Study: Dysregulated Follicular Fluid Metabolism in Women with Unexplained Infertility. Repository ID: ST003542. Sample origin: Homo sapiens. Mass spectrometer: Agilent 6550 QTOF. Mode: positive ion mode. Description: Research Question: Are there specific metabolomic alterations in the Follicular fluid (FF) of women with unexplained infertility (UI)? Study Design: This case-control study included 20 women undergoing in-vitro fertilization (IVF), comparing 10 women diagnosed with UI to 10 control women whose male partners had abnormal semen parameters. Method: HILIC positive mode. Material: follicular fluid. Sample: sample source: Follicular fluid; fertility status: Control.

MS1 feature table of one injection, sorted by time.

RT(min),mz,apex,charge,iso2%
12.49,282.152,2.3e3,-,-
12.49,345.165,1.9e3,-,-
12.49,389.146,1.6e3,-,-
12.49,479.244,1.6e3,-,-
12.55,528.159,5.9e3,-,-
12.55,262.126,3.6e3,-,-
12.55,341.136,3.0e3,-,-
12.61,441.239,2.1e3,-,-
12.61,341.219,2.0e3,-,-
12.61,418.176,1.8e3,-,-
12.61,383.197,1.7e3,-,-
12.61,242.122,1.4e3,-,-
12.66,418.076,5.1e3,-,-
12.66,420.193,2.9e3,-,-
12.66,252.098,2.0e3,-,-
12.66,238.128,1.9e3,-,-
12.66,161.091,1.6e3,-,-
12.66,590.326,1.5e3,-,-
12.73,370.199,2.3e3,-,-
12.79,296.129,7.5e3,-,-
12.79,111.079,2.1e3,-,-
12.79,193.068,1.6e3,-,-
12.79,577.297,1.6e3,-,-
12.84,549.295,2.5e3,-,-
12.91,190.107,2.5e3,-,-
12.91,442.246,1.8e3,-,-
12.91,681.356,1.8e3,-,-
12.96,448.220,2.2e3,-,-
12.96,580.331,1.8e3,-,-
12.96,554.297,1.8e3,-,-
12.96,231.078,1.8e3,-,-
13.02,313.142,3.3e3,-,-
13.02,261.141,2.8e3,-,-
13.02,378.202,2.2e3,-,-
13.02,127.104,1.8e3,-,-
13.02,210.092,1.7e3,-,-
13.02,566.326,1.7e3,-,-
13.09,179.070,2.7e3,-,-
13.09,479.236,2.1e3,-,-
13.09,100.111,1.8e3,-,-
